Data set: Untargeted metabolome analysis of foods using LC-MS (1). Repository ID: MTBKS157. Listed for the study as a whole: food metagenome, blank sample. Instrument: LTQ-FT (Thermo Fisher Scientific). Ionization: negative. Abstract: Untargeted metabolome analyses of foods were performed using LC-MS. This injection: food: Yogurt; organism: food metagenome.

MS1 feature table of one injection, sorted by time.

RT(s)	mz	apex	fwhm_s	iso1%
304	352.854	6.6e3	11	-
554	462.921	7.9e3	20	-
557	422.887	8.4e3	9	-
559	592.879	9.7e3	31	-
565	530.896	9.8e3	36	-
565	576.902	7.0e3	28	-
565	548.840	6.3e3	15	-
567	644.876	7.4e3	19	-
569	632.875	1.7e4	44	-
569	546.874	6.8e3	29	-
572	1005.777	1.3e4	37	-
572	424.955	1.1e4	13	-
572	572.855	1.0e4	43	-
572	460.367	8.0e3	15	-
572	650.849	7.6e3	38	-
572	884.307	7.1e3	14	-
573	874.817	1.1e4	26	76
573	394.595	1.0e4	34	-
573	833.804	8.1e3	37	-
575	892.793	2.0e4	39	-
575	631.879	1.8e4	39	-
575	552.444	1.6e4	18	-
575	734.838	1.3e4	38	-
575	394.605	1.2e4	16	-
575	424.959	1.2e4	16	-
575	1087.733	1.2e4	35	-
575	899.285	1.2e4	43	-
575	744.859	9.3e3	36	-
575	976.781	7.4e3	17	-
575	620.867	6.9e3	26	-
575	826.816	6.8e3	13	-
575	949.285	6.7e3	26	-
575	556.878	6.6e3	21	-
575	368.298	6.5e3	12	-
575	553.848	5.9e3	9	-
577	602.883	3.1e4	45	-
577	761.837	3.0e4	43	-
577	732.841	1.9e4	43	-
577	488.903	1.8e4	45	30
577	862.800	1.7e4	43	61
577	604.880	1.6e4	47	53
577	655.345	1.2e4	37	-
577	763.835	1.1e4	41	-
577	1079.744	1.0e4	33	72
577	704.846	9.8e3	42	-
577	660.854	8.7e3	55	-
577	993.760	8.5e3	44	-
577	460.362	8.0e3	8	-
577	1266.696	7.6e3	29	-
577	1096.719	6.0e3	9	-
577	406.910	5.9e3	21	-
578	502.918	2.0e4	43	35
578	965.763	1.6e4	35	-
578	389.938	9.0e3	19	-
580	630.878	3.1e4	43	-
580	1022.752	3.0e4	38	55
580	613.797	2.4e4	6	-
580	552.423	1.6e4	14	-
580	1031.741	1.4e4	27	-
580	1006.775	1.1e4	40	-
580	711.835	1.0e4	42	-
580	622.854	9.1e3	49	-
580	845.086	8.9e3	44	-
580	158.978	8.3e3	42	-
580	901.780	7.2e3	10	-
580	564.725	5.9e3	30	-
582	878.778	2.7e4	43	-
582	894.755	1.8e4	38	-
582	750.816	1.5e4	40	-
582	1136.735	1.4e4	37	53
582	712.834	1.4e4	38	-
582	909.772	1.3e4	32	-
582	665.831	1.3e4	38	-
582	520.893	1.1e4	41	-
582	1004.776	1.1e4	40	-
582	721.324	9.1e3	20	-
582	876.814	8.3e3	28	-
582	1158.700	8.3e3	17	-
582	1134.734	8.0e3	23	105
582	827.315	7.0e3	22	-
582	948.286	6.7e3	26	-
582	821.307	6.0e3	10	-
583	636.835	4.0e4	44	-
583	890.795	2.4e4	43	87
583	501.921	1.8e4	41	-
583	1028.743	1.4e4	28	-
583	506.878	1.4e4	38	-
583	1021.254	1.3e4	25	-
583	950.765	1.1e4	38	89
583	652.812	9.8e3	42	-
583	516.975	9.2e3	42	-
583	424.946	7.6e3	17	-
583	633.877	7.6e3	32	-
583	768.825	7.2e3	22	-
583	960.970	5.9e3	28	-
585	959.687	2.5e4	44	-
585	1152.713	1.9e4	24	-
585	780.806	1.5e4	39	-
585	834.305	1.3e4	36	110
585	733.842	1.3e4	45	-
585	1031.243	1.2e4	33	-
585	1348.939	1.2e4	42	-
585	597.854	1.1e4	40	-
585	651.817	1.0e4	28	-
585	966.262	9.7e3	27	-
585	836.303	9.3e3	23	79
585	750.993	8.1e3	44	-
585	538.866	7.5e3	44	-
585	770.325	7.2e3	34	98
585	1080.242	6.9e3	25	-
587	648.852	3.7e4	43	-
587	388.937	2.5e4	43	-
587	939.730	2.1e4	34	-
587	613.805	1.9e4	16	-
587	420.899	1.9e4	48	-
587	842.294	1.7e4	28	-
587	981.740	1.6e4	22	-
587	603.884	1.6e4	45	-
587	1110.699	1.2e4	27	-
587	966.132	1.1e4	44	-
587	963.763	1.1e4	34	174
587	1160.204	1.0e4	27	-
587	1047.717	8.8e3	23	-
587	787.301	8.6e3	27	-
587	1078.245	7.3e3	22	-
587	519.965	6.4e3	17	-
587	846.823	6.4e3	36	-
587	893.293	6.2e3	28	-
589	748.819	4.2e4	43	41
589	504.880	3.8e4	46	-
589	673.225	2.2e4	42	-
589	1182.667	2.0e4	28	-
589	519.896	2.0e4	49	-
589	438.865	1.9e4	44	-
589	736.302	1.8e4	23	-
589	1150.713	1.7e4	38	-
589	973.751	1.5e4	20	47
589	1095.221	1.5e4	30	96
589	674.488	1.4e4	40	-
589	879.779	1.3e4	40	88
589	1280.672	1.3e4	30	-
589	654.844	1.2e4	42	-
589	995.719	1.2e4	23	-
589	917.260	1.2e4	25	78
589	1343.899	1.1e4	38	-
589	893.792	1.1e4	37	-
589	1039.230	1.1e4	27	176
589	680.819	1.0e4	40	-
589	1129.421	9.1e3	34	-
589	1198.645	8.8e3	36	-
589	1069.691	8.2e3	20	-
589	1117.687	7.5e3	20	-
589	780.775	7.3e3	37	-
589	563.544	6.1e3	42	-
591	760.836	4.0e4	43	-
591	908.771	3.8e4	36	-
591	613.816	3.2e4	14	-
591	1020.753	2.8e4	38	-
591	536.868	2.4e4	46	-
591	1168.691	2.4e4	28	37
591	552.435	2.4e4	14	-
591	850.283	2.2e4	25	57
591	605.843	2.2e4	22	46
591	784.803	2.1e4	30	98
591	857.771	2.1e4	20	83
591	926.743	1.9e4	27	-
591	956.275	1.8e4	24	69
591	424.957	1.8e4	17	-
591	695.792	1.7e4	28	-
591	1381.059	1.7e4	36	-
591	394.603	1.7e4	16	-
591	1023.253	1.6e4	8	-
591	1022.254	1.6e4	35	-
591	1101.710	1.5e4	25	-
591	1029.243	1.4e4	33	148
591	1008.735	1.3e4	34	-
591	957.773	1.3e4	27	95
591	865.760	1.2e4	22	-
591	1086.732	1.2e4	36	-
591	502.215	1.2e4	29	-
591	1103.211	1.2e4	35	117
591	671.821	1.1e4	34	54
591	1153.713	1.1e4	33	-
591	1088.232	1.0e4	36	81
591	614.333	8.8e3	30	-
591	1297.651	8.5e3	20	123
591	518.093	8.0e3	38	75
591	885.786	7.9e3	30	-
591	516.852	6.7e3	38	-
591	670.714	6.3e3	40	-
593	613.829	3.5e4	13	-
593	719.824	2.6e4	22	65
593	568.823	2.5e4	30	-
593	727.812	2.4e4	27	90
593	841.793	2.2e4	19	-
593	1037.232	2.1e4	24	-
593	552.443	2.1e4	22	-
593	520.858	1.9e4	42	-
593	540.864	1.8e4	19	-
593	979.742	1.8e4	15	77
